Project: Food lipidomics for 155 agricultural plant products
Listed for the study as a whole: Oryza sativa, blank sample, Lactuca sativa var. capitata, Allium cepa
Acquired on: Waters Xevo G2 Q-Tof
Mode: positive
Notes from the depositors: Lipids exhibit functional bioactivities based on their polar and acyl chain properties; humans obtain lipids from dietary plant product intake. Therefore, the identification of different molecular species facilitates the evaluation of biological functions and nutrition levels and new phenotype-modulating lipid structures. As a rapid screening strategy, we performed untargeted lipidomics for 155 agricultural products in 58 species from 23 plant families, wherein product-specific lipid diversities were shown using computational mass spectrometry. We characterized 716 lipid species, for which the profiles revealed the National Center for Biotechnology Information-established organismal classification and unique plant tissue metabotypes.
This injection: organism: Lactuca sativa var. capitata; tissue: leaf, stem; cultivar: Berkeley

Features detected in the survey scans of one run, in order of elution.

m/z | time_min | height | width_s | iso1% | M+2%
761.590 | 5.87 | 3.5e2 | 30 | - | -
778.518 | 5.87 | 3.3e2 | 10 | - | -
688.495 | 5.87 | 3.0e2 | 17 | - | -
686.642 | 5.91 | 9.1e2 | 17 | - | -
690.508 | 5.91 | 8.7e2 | 28 | - | -
566.520 | 5.91 | 8.1e2 | 9 | - | -
901.542 | 5.91 | 6.4e2 | 9 | - | -
871.708 | 5.91 | 6.0e2 | 15 | - | -
688.624 | 5.91 | 5.8e2 | 16 | - | -
954.752 | 5.91 | 5.6e2 | 11 | - | -
827.622 | 5.91 | 5.4e2 | 9 | - | -
813.647 | 5.91 | 4.3e2 | 11 | - | -
867.650 | 5.91 | 4.2e2 | 13 | - | -
886.517 | 5.91 | 3.0e2 | 11 | - | -
839.668 | 5.94 | 1.2e3 | 5 | - | -
425.300 | 5.94 | 1.1e3 | 9 | - | -
712.485 | 5.94 | 9.8e2 | 15 | - | -
874.593 | 5.94 | 9.2e2 | 9 | - | -
784.540 | 5.94 | 5.8e2 | 9 | - | -
781.574 | 5.94 | 5.0e2 | 13 | - | -
898.733 | 5.94 | 4.0e2 | 23 | - | -
425.290 | 5.97 | 1.5e3 | 9 | - | -
840.674 | 5.97 | 1.3e3 | 11 | - | -
860.700 | 5.97 | 6.7e2 | 14 | - | -
787.601 | 5.97 | 5.4e2 | 15 | - | -
611.478 | 5.97 | 4.7e2 | 13 | - | -
413.797 | 5.97 | 3.9e2 | 14 | - | -
363.267 | 6.00 | 1.1e3 | 12 | - | -
894.574 | 6.00 | 9.5e2 | 14 | - | -
823.676 | 6.00 | 8.0e2 | 10 | - | -
765.617 | 6.00 | 8.0e2 | 12 | - | -
764.626 | 6.00 | 7.6e2 | 17 | - | -
808.552 | 6.00 | 6.9e2 | 7 | 72 | -
1003.795 | 6.03 | 9.7e2 | 11 | - | -
378.328 | 6.03 | 9.7e2 | 11 | - | -
1029.790 | 6.03 | 8.2e2 | 9 | - | -
850.627 | 6.03 | 8.1e2 | 12 | - | -
1004.779 | 6.03 | 6.6e2 | 27 | - | -
690.497 | 6.06 | 9.8e2 | 16 | - | -
749.628 | 6.06 | 8.0e2 | 19 | - | -
765.638 | 6.06 | 7.9e2 | 16 | - | -
516.513 | 6.06 | 7.1e2 | 8 | - | -
594.283 | 6.06 | 6.4e2 | 10 | - | -
713.481 | 6.06 | 6.2e2 | 25 | - | -
850.608 | 6.06 | 5.8e2 | 26 | - | -
395.365 | 6.09 | 1.3e3 | 23 | - | -
874.412 | 6.09 | 5.3e2 | 10 | - | -
875.013 | 6.09 | 4.5e2 | 8 | - | -
808.574 | 6.09 | 3.4e2 | 16 | - | -
909.535 | 6.11 | 5.6e2 | 19 | 40 | -
714.505 | 6.14 | 1.4e3 | 41 | - | -
870.547 | 6.14 | 1.3e3 | 8 | - | -
712.492 | 6.14 | 1.2e3 | 10 | - | -
869.672 | 6.14 | 1.1e3 | 11 | - | -
147.931 | 6.14 | 6.7e2 | 32 | - | -
424.793 | 6.16 | 3.5e2 | 15 | - | -
808.561 | 6.20 | 7.2e2 | 14 | - | -
508.483 | 6.20 | 6.0e2 | 16 | - | -
691.515 | 6.20 | 5.4e2 | 14 | - | -
885.542 | 6.20 | 3.4e2 | 12 | - | -
854.655 | 6.23 | 1.2e3 | 10 | - | -
759.552 | 6.23 | 8.0e2 | 15 | - | -
423.397 | 6.23 | 6.1e2 | 8 | - | -
715.511 | 6.23 | 4.9e2 | 42 | - | -
757.558 | 6.23 | 4.6e2 | 14 | - | -
783.576 | 6.23 | 4.4e2 | 14 | - | -
785.575 | 6.23 | 3.8e2 | 18 | - | -
882.666 | 6.23 | 3.7e2 | 14 | - | -
871.416 | 6.27 | 1.2e3 | 9 | - | -
575.485 | 6.27 | 5.2e2 | 11 | - | -
688.493 | 6.27 | 4.6e2 | 19 | - | -
870.565 | 6.29 | 8.9e2 | 9 | - | -
895.567 | 6.29 | 5.3e2 | 8 | - | -
690.511 | 6.31 | 1.3e3 | 14 | - | -
1033.805 | 6.31 | 8.6e2 | 6 | - | -
1035.746 | 6.31 | 7.1e2 | 5 | - | -
745.592 | 6.33 | 1.2e3 | 4 | - | -
727.566 | 6.33 | 9.0e2 | 5 | - | -
830.687 | 6.33 | 6.3e2 | 10 | - | -
149.935 | 6.33 | 5.8e2 | 4 | - | -
874.742 | 6.33 | 5.4e2 | 7 | - | -
653.590 | 6.33 | 5.2e2 | 6 | - | -
149.021 | 6.33 | 4.9e2 | 14 | - | -
779.529 | 6.33 | 3.0e2 | 8 | - | -
780.545 | 6.35 | 1.1e3 | 15 | - | -
682.676 | 6.35 | 9.4e2 | 6 | - | -
188.957 | 6.35 | 7.4e2 | 15 | - | -
831.664 | 6.35 | 6.3e2 | 15 | - | -
786.596 | 6.35 | 5.8e2 | 26 | - | -
190.956 | 6.35 | 5.5e2 | 15 | - | -
581.439 | 6.35 | 4.2e2 | 6 | - | -
785.592 | 6.35 | 3.4e2 | 15 | - | -
413.799 | 6.36 | 5.7e2 | 9 | - | -
897.719 | 6.36 | 4.7e2 | 7 | - | -
783.583 | 6.36 | 4.5e2 | 10 | - | -
695.469 | 6.36 | 4.0e2 | 22 | - | -
648.610 | 6.38 | 1.5e3 | 4 | - | -
594.546 | 6.38 | 1.1e3 | 10 | - | -
834.244 | 6.38 | 8.8e2 | 5 | - | -
1461.953 | 6.38 | 6.8e2 | 12 | - | -
